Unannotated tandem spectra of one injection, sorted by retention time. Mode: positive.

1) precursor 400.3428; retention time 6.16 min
85.033: 1389
85.954: 349
86.040: 250
149.102: 266
154.949: 433
240.106: 241
277.154: 291
279.017: 300
282.102: 258
283.206: 291
296.337: 233
326.234: 466
341.267: 524
357.044: 250
362.869: 250
397.293: 266
398.326: 907
400.346: 9999

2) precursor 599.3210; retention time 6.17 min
95.023: 912
98.989: 977
115.060: 1205
155.017: 3322
162.125: 1009
337.279: 1271
339.293: 9999
340.294: 2280
341.305: 9413
342.309: 1921
463.265: 912
496.355: 1335
513.265: 1759
529.630: 912
581.271: 912
581.308: 1042
596.290: 2737
596.354: 1075

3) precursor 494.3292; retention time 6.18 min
86.101: 525
104.112: 3398
125.004: 846
184.077: 9999
478.331: 528

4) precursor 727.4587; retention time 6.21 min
184.076: 1084
196.937: 499
271.152: 637
334.905: 602
412.115: 465
441.525: 465
463.281: 465
508.292: 482
515.271: 482
515.314: 774
517.930: 551
534.665: 482
540.547: 465
542.502: 671
617.277: 533
641.357: 826
642.366: 516
727.462: 9999

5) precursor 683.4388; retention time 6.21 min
104.111: 674
132.977: 702
167.114: 702
170.095: 787
206.096: 871
243.125: 1152
255.188: 731
286.174: 843
342.314: 731
361.146: 871
407.280: 955
458.107: 787
473.057: 983
612.259: 899
615.474: 815
634.242: 871
644.042: 731
683.434: 9999

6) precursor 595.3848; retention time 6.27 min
101.103: 206
104.111: 301
111.123: 277
145.931: 224
167.983: 189
184.072: 206
195.003: 189
283.019: 454
313.662: 218
339.297: 483
345.204: 212
375.212: 189
415.222: 259
445.702: 277
509.275: 501
512.334: 265
531.377: 189
595.384: 9999

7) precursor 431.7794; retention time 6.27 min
97.068: 1409
104.113: 4772
105.122: 1182
123.112: 1637
126.054: 1182
158.043: 1500
179.982: 2181
213.116: 1817
216.979: 2181
281.137: 1455
290.155: 1817
327.118: 1273
339.216: 2409
347.126: 1273
423.282: 1409
429.215: 1727
430.239: 1455
431.781: 9999

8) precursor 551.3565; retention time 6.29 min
127.041: 241
137.136: 255
155.012: 524
156.078: 474
184.078: 835
234.046: 234
299.140: 311
303.123: 276
376.399: 1662
377.393: 326
394.408: 552
395.284: 248
465.248: 311
508.230: 297
530.399: 290
548.405: 1246
549.414: 899
551.356: 9999

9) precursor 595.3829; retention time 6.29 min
104.113: 698
200.061: 287
220.107: 235
265.012: 250
277.228: 250
283.032: 434
283.231: 257
294.874: 257
313.282: 404
339.191: 250
339.291: 1587
340.301: 375
443.794: 257
444.290: 279
561.818: 279
581.315: 242
592.398: 265
595.381: 9999

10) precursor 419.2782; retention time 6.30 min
109.102: 252
114.942: 244
118.932: 252
155.012: 2375
191.177: 235
226.867: 244
277.157: 522
281.006: 244
290.167: 409
336.023: 261
339.225: 879
340.225: 339
357.229: 539
375.241: 583
383.331: 252
408.222: 270
417.231: 418
419.277: 9999

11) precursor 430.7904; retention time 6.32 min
104.112: 2682
130.032: 2180
184.076: 9165
216.982: 2961
240.111: 3242
264.120: 2291
281.164: 3242
284.993: 2123
290.164: 9999
339.212: 2403
339.240: 2682
355.196: 3017
357.235: 3296
359.239: 3129
361.235: 3242
396.205: 2403
428.370: 3968
430.793: 8211

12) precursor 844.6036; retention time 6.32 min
104.111: 1421
146.988: 413
485.267: 3020
486.268: 688
544.339: 9999
545.342: 2341
546.342: 638

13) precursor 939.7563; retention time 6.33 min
321.212: 528
339.222: 3044
340.223: 490
345.240: 945
357.233: 4343
358.238: 742
375.243: 1692
376.247: 528
639.489: 9999
640.492: 4423
641.494: 789

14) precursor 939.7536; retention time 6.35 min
86.102: 718
256.112: 599
269.949: 599
299.138: 584
321.213: 928
339.222: 4594
340.226: 659
345.239: 569
357.234: 4685
357.652: 599
358.239: 1092
375.240: 1422
385.205: 569
518.324: 688
544.330: 599
639.489: 9999
640.492: 3801
641.490: 1332

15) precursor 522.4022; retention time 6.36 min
86.102: 504
104.111: 3148
125.004: 898
184.076: 9999
185.082: 416
504.353: 472

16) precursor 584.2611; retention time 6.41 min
86.063: 755
99.084: 1069
109.103: 912
123.118: 786
132.051: 849
138.060: 912
194.951: 1069
315.924: 975
343.253: 975
392.990: 975
419.266: 849
421.274: 975
477.343: 881
498.313: 944
542.288: 912
564.307: 1352
581.290: 975
584.255: 9999

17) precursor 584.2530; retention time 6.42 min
105.110: 895
146.081: 1246
148.078: 862
166.071: 958
184.077: 895
209.113: 958
259.069: 895
301.129: 991
339.107: 1054
341.308: 2013
407.293: 1214
419.263: 1501
464.519: 1118
499.305: 895
527.352: 895
559.714: 1086
575.181: 926
584.255: 9999

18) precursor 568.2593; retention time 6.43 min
104.113: 683
125.005: 1615
184.076: 890
248.870: 662
267.204: 745
282.283: 952
300.290: 2527
305.251: 662
313.275: 1305
484.251: 662
496.342: 642
563.828: 724
564.439: 1160
565.371: 766
565.441: 3603
566.327: 724
566.429: 890
568.263: 9999

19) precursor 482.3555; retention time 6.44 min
104.112: 4223
125.005: 1224
140.075: 646
181.028: 550
184.076: 3864
232.128: 509
302.061: 578
310.313: 688
313.273: 1595
339.287: 853
341.308: 2724
342.304: 935
343.327: 578
421.274: 523
464.327: 839
480.276: 715
480.343: 9999
482.356: 2641

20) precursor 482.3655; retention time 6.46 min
75.048: 705
86.102: 575
104.111: 5600
125.006: 1224
155.013: 557
184.076: 4062
191.028: 594
225.226: 630
299.258: 890
305.675: 687
313.274: 2263
339.282: 2003
340.307: 723
341.302: 3320
419.256: 575
480.265: 1076
480.348: 9999
482.360: 5380

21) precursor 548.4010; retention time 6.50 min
104.113: 1369
123.119: 520
155.012: 630
184.074: 1764
185.081: 551
198.060: 677
249.076: 472
297.179: 598
376.355: 488
376.397: 3432
377.400: 1716
394.402: 709
437.090: 646
474.796: 488
545.352: 488
546.361: 536
546.396: 1055
548.407: 9999

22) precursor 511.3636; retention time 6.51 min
100.081: 1232
104.114: 3728
125.006: 1670
142.031: 4472
149.134: 924
155.015: 1005
161.138: 924
184.078: 9999
327.286: 600
337.271: 1588
338.276: 972
341.314: 1037
367.314: 762
369.355: 1799
370.364: 745
492.341: 826
509.282: 583
509.411: 665

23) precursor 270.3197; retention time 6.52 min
84.014: 476
95.092: 804
126.066: 893
138.134: 536
176.156: 476
206.932: 595
210.126: 714
240.184: 714
240.972: 952
247.749: 714
247.998: 476
251.174: 1101
254.253: 714
257.142: 685
270.317: 9999

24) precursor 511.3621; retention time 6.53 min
104.111: 3389
142.031: 5553
155.017: 975
161.143: 727
184.077: 9999
185.081: 1157
337.240: 661
337.280: 2017
338.283: 645
339.300: 777
341.307: 1206
367.293: 727
367.324: 694
369.355: 3172
370.353: 1306
492.346: 1355
508.263: 645
511.363: 3684

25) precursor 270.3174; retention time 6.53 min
82.951: 653
84.083: 801
85.107: 831
114.020: 1187
116.990: 594
118.925: 623
230.220: 594
237.031: 1068
241.075: 890
245.032: 653
246.116: 534
257.137: 920
270.319: 9999

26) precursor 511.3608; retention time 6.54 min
86.103: 968
104.110: 2535
107.973: 810
109.106: 687
123.118: 739
125.005: 1039
142.029: 4471
184.076: 9999
196.006: 669
247.062: 739
337.275: 2587
339.287: 1127
341.302: 1302
343.306: 739
369.356: 4523
492.337: 792
509.405: 774
511.357: 2464

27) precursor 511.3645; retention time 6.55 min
95.091: 694
100.077: 694
104.112: 5335
123.115: 854
125.006: 1441
131.088: 640
142.030: 6545
159.119: 890
184.077: 9999
185.076: 729
258.097: 979
337.274: 1280
338.290: 1050
341.310: 1601
369.354: 2082
473.163: 747
493.327: 747
511.362: 4447

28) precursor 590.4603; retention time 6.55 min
85.111: 1142
104.110: 2380
125.005: 1301
159.143: 952
184.077: 4760
186.083: 920
239.024: 1016
282.278: 1460
321.245: 952
327.290: 1174
381.317: 952
446.184: 984
505.844: 1016
523.284: 1047
524.825: 1079
579.861: 1079
587.428: 1523
590.453: 9999

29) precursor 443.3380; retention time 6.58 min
120.020: 360
149.059: 423
149.144: 423
155.181: 407
172.983: 423
188.087: 439
198.102: 439
208.966: 423
211.143: 549
257.171: 502
271.264: 533
355.232: 470
370.204: 407
403.745: 376
409.362: 564
424.399: 376
424.745: 486
443.336: 9999

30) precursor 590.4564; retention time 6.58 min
104.112: 2466
130.098: 1597
143.090: 1389
151.085: 1423
154.950: 1146
175.139: 1250
184.076: 2084
187.066: 1146
208.074: 1250
283.105: 1146
299.149: 1007
316.081: 1007
399.836: 1180
561.326: 1007
561.754: 1077
588.365: 2014
588.416: 1736
590.453: 9999

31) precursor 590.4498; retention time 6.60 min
104.111: 7514
109.105: 1159
125.004: 1821
165.169: 960
184.075: 3542
185.079: 2649
225.100: 1027
245.225: 2086
327.295: 1887
331.269: 994
423.163: 1059
426.340: 1192
528.216: 1390
532.562: 1225
548.471: 1092
584.272: 1159
588.362: 1027
590.453: 9999

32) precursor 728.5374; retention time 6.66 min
243.146: 680
337.208: 876
374.260: 5000
374.762: 2401
375.264: 613
377.268: 9999
378.271: 1700
551.398: 1523
551.900: 1072
552.404: 424

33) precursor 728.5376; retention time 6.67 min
243.146: 519
337.206: 834
374.261: 5039
374.762: 1990
375.263: 554
377.268: 9999
378.271: 1539
551.396: 1337
551.899: 1069

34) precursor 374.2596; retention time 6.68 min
81.075: 315
131.007: 250
135.119: 352
149.015: 431
163.151: 212
167.028: 421
177.162: 188
197.122: 257
206.127: 277
243.145: 1434
245.218: 192
263.236: 229
264.239: 192
337.207: 1126
338.213: 246
355.215: 188
372.280: 188
374.261: 9999

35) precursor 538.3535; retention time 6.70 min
82.073: 867
100.082: 9999
104.110: 2168
118.090: 1849
125.001: 1648
131.020: 809
184.078: 4421
198.055: 1214
280.285: 867
284.299: 925
298.194: 1156
341.309: 2485
342.306: 1011
398.364: 954
415.870: 896
536.307: 1676
536.377: 2946
538.361: 6850

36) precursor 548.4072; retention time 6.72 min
119.089: 1254
155.013: 577
337.207: 810
341.311: 516
374.270: 798
376.395: 6913
377.408: 1118
389.371: 602
394.413: 983
466.693: 467
487.274: 454
505.223: 454
530.385: 651
531.417: 491
545.370: 958
546.365: 774
546.399: 970
548.407: 9999

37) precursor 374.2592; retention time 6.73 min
81.075: 388
109.105: 333
123.124: 520
131.005: 783
135.120: 409
149.017: 970
163.158: 423
167.025: 402
197.121: 1109
245.229: 381
263.236: 776
319.195: 659
337.207: 3464
337.279: 430
338.207: 679
339.221: 409
355.216: 693
374.260: 9999

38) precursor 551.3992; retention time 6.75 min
131.004: 480
149.015: 739
206.130: 588
243.145: 721
319.198: 691
337.206: 3259
338.214: 605
374.261: 9999
374.763: 5829
375.269: 1089
376.394: 743
377.394: 562
393.230: 475
394.408: 419
548.412: 2065
549.414: 1828

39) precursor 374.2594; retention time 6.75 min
105.071: 317
109.105: 281
123.121: 397
131.006: 818
149.017: 555
167.030: 726
197.121: 537
206.097: 372
243.150: 470
245.228: 531
263.244: 861
264.242: 391
319.196: 928
337.207: 4711
337.276: 708
338.209: 781
355.220: 824
374.261: 9999

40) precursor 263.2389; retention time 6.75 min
81.075: 2568
91.057: 648
95.089: 2871
97.072: 602
109.110: 1157
119.090: 718
123.041: 532
123.122: 2871
125.100: 486
126.931: 602
127.039: 555
137.137: 903
161.140: 1042
166.171: 532
197.124: 532
205.192: 602
246.232: 532
263.241: 9999

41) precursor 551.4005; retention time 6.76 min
81.075: 743
155.016: 1196
337.167: 549
337.209: 1211
341.309: 598
350.376: 904
374.261: 5493
374.759: 3183
375.263: 2132
376.395: 5976
376.759: 565
377.401: 1615
378.399: 711
394.409: 937
395.409: 824
548.307: 549
548.411: 9999
549.413: 4006

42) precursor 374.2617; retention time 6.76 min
81.074: 956
149.134: 535
167.022: 516
197.121: 803
232.062: 535
263.234: 841
300.312: 574
302.194: 707
319.204: 841
337.202: 1721
337.261: 535
338.204: 669
339.016: 765
355.216: 726
372.214: 516
372.262: 497
372.300: 1549
374.265: 9999

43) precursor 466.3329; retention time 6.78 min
155.012: 1440
184.147: 815
212.199: 1033
253.102: 788
267.219: 679
283.245: 734
290.999: 761
294.322: 3288
295.319: 1141
312.330: 4348
343.248: 679
377.260: 761
383.229: 815
387.310: 679
429.265: 761
448.317: 1250
449.347: 842
466.334: 9999

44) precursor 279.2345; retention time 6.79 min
81.075: 2110
95.090: 4599
107.088: 622
109.106: 2300
110.110: 677
121.109: 1089
123.122: 2734
137.136: 1355
163.158: 967
165.132: 745
175.147: 489
181.127: 444
205.159: 600
206.162: 555
209.155: 456
223.169: 533
244.219: 478
279.235: 9999

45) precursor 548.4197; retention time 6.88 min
104.114: 574
155.013: 964
156.021: 464
184.076: 1269
198.058: 684
222.224: 525
342.321: 488
376.397: 3088
377.400: 1440
394.405: 769
395.417: 525
474.368: 647
487.279: 1477
488.278: 525
530.393: 769
545.365: 610
546.356: 2575
548.412: 9999

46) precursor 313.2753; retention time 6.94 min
95.088: 576
99.086: 576
128.152: 510
137.134: 754
149.019: 510
165.049: 510
194.917: 488
221.224: 510
229.208: 532
254.019: 532
257.253: 510
271.155: 710
302.682: 754
310.929: 510
311.222: 599
311.250: 576
311.275: 732
313.277: 9999

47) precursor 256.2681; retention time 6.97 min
83.090: 1759
88.081: 918
93.073: 1207
95.090: 971
109.101: 1916
113.099: 761
123.124: 735
135.123: 1889
149.135: 1286
167.146: 1706
171.138: 840
190.008: 787
191.180: 787
199.170: 1181
213.187: 787
219.174: 761
219.208: 1444
256.265: 9999

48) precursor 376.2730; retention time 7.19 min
79.059: 4261
163.150: 3932
165.029: 4753
165.157: 4917
167.024: 6721
173.132: 4917
199.036: 5082
241.068: 4917
244.154: 4425
265.255: 6392
329.678: 4261
339.168: 3932
339.227: 8521
343.239: 3932
357.231: 9999
358.256: 6064
359.238: 4096
363.893: 5900

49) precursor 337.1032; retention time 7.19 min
83.092: 408
121.105: 1109
123.008: 359
143.002: 506
159.115: 359
165.162: 375
168.987: 865
176.038: 310
189.010: 1011
203.021: 457
209.017: 359
229.052: 310
237.138: 359
261.143: 457
303.197: 359
325.331: 343
335.219: 343
337.108: 9999

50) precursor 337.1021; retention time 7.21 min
81.079: 591
135.112: 500
154.000: 704
157.026: 545
157.092: 500
183.033: 818
184.079: 568
188.013: 591
189.104: 545
191.014: 727
199.003: 864
229.059: 523
246.955: 614
251.159: 659
262.253: 750
317.103: 568
335.183: 795
337.105: 9999

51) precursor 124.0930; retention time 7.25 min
83.071: 771
84.953: 413
124.090: 9999

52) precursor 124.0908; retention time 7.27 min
106.070: 421
124.092: 9999

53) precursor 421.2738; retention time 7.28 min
81.077: 1080
95.090: 821
109.105: 864
123.120: 691
139.151: 561
155.013: 9999
267.274: 1123
280.274: 626
288.115: 713
299.681: 1642
300.173: 583
401.247: 583
413.775: 929
419.246: 756
419.277: 2095
419.401: 734
419.425: 842
421.268: 2593

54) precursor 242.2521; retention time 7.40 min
83.092: 2120
85.108: 1696
170.909: 969
190.095: 1394
202.094: 1453
242.249: 9999

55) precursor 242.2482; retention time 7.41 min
85.107: 677
98.102: 903
124.033: 968
184.036: 742
242.252: 9999

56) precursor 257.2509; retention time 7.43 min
90.981: 551
95.091: 826
97.107: 661
103.082: 1212
125.100: 579
129.055: 579
131.073: 633
131.112: 1460
135.104: 661
137.136: 633
155.103: 881
165.130: 909
179.064: 716
180.117: 854
202.195: 551
216.140: 771
229.201: 799
257.249: 9999

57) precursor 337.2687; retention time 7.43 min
97.996: 3394
121.107: 4715
164.879: 4338
171.084: 3961
184.077: 6035
185.083: 4338
188.816: 3773
283.102: 5847
295.189: 5470
308.901: 3773
332.219: 9999
335.182: 6981
337.268: 7546

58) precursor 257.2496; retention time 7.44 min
81.077: 792
83.089: 458
85.106: 2341
86.992: 440
87.082: 440
89.064: 1478
95.092: 563
101.061: 1162
103.082: 739
117.100: 687
121.155: 581
125.100: 511
135.097: 704
139.117: 651
157.114: 440
167.142: 405
219.221: 475
257.251: 9999

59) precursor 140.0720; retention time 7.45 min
98.065: 347
114.092: 1102
135.956: 428
140.071: 9999

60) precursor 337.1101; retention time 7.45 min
97.106: 2222
111.087: 3232
115.967: 2020
163.144: 2525
165.994: 1919
168.921: 2928
169.167: 2627
223.220: 2222
257.212: 2525
290.902: 4040
313.210: 5657
331.215: 9999
332.224: 1819
335.231: 2020

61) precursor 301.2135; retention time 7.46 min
85.107: 392
86.113: 185
90.070: 146
96.097: 134
98.073: 179
123.125: 174
136.935: 151
137.030: 146
240.241: 616
241.259: 174
257.251: 336
258.209: 157
258.251: 1843
275.259: 246
276.261: 784
283.828: 146
299.083: 241
301.214: 9999

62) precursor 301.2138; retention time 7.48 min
82.075: 255
85.109: 488
89.069: 393
90.069: 277
97.104: 218
110.113: 226
123.120: 233
127.153: 313
201.189: 240
240.240: 925
257.252: 823
258.252: 1675
258.882: 233
259.234: 226
259.263: 1092
263.074: 226
276.262: 663
301.214: 9999

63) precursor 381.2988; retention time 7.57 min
131.006: 557
142.986: 544
143.006: 470
171.037: 384
203.026: 730
209.096: 359
239.081: 396
242.049: 421
245.079: 569
337.171: 384
338.340: 1039
339.188: 817
340.183: 371
357.202: 1337
358.205: 557
359.194: 705
379.305: 384
381.300: 9999

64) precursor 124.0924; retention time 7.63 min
116.963: 558
124.090: 9999

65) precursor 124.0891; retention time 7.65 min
84.049: 465
115.970: 479
116.975: 649
124.091: 9999

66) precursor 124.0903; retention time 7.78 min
83.070: 357
116.976: 212
124.090: 9999

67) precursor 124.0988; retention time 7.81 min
83.066: 9999
84.051: 7097
116.967: 5161

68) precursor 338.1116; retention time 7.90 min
95.086: 5162
96.093: 7097
169.868: 6454
211.123: 7421
330.775: 9999

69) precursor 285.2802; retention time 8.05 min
83.094: 554
85.106: 1090
86.108: 574
89.067: 1300
97.107: 956
99.119: 478
101.054: 497
121.089: 631
125.100: 669
139.115: 707
163.148: 554
173.157: 956
205.188: 631
215.209: 1185
227.205: 535
238.886: 516
263.901: 746
285.282: 9999

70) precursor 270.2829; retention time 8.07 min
83.093: 598
105.072: 433
134.985: 433
135.002: 351
184.895: 412
230.132: 351
252.268: 330
254.935: 392
266.947: 619
270.281: 9999

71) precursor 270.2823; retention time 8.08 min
84.085: 563
160.938: 454
185.112: 363
211.226: 363
227.262: 399
237.081: 581
270.280: 9999

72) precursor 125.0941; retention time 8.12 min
83.066: 9999
85.054: 9999
102.966: 9999
116.974: 6666

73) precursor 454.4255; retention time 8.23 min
138.130: 3615
139.121: 1137
140.065: 875
155.029: 1050
166.125: 1166
184.139: 3120
268.299: 2215
270.317: 4140
271.328: 1078
282.276: 1195
393.345: 991
408.428: 1661
409.429: 1224
434.342: 1720
436.417: 9999
437.426: 3293
440.103: 962
454.421: 7782

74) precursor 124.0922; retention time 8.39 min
83.067: 161
84.051: 141
124.091: 9999

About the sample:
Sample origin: Homo sapiens
Acquired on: impact
Preparation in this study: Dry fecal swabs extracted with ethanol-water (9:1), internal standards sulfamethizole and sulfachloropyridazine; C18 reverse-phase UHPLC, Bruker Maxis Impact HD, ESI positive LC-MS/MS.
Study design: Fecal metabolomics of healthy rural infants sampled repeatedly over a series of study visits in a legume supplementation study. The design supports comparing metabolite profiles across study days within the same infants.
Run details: clinical group: healthy; material: feces; time: day 12; method: C18 reverse phase, ESI positive, Maxis Impact HD; extract: ethanol-water (9:1)
Study: Malawi Legume Study
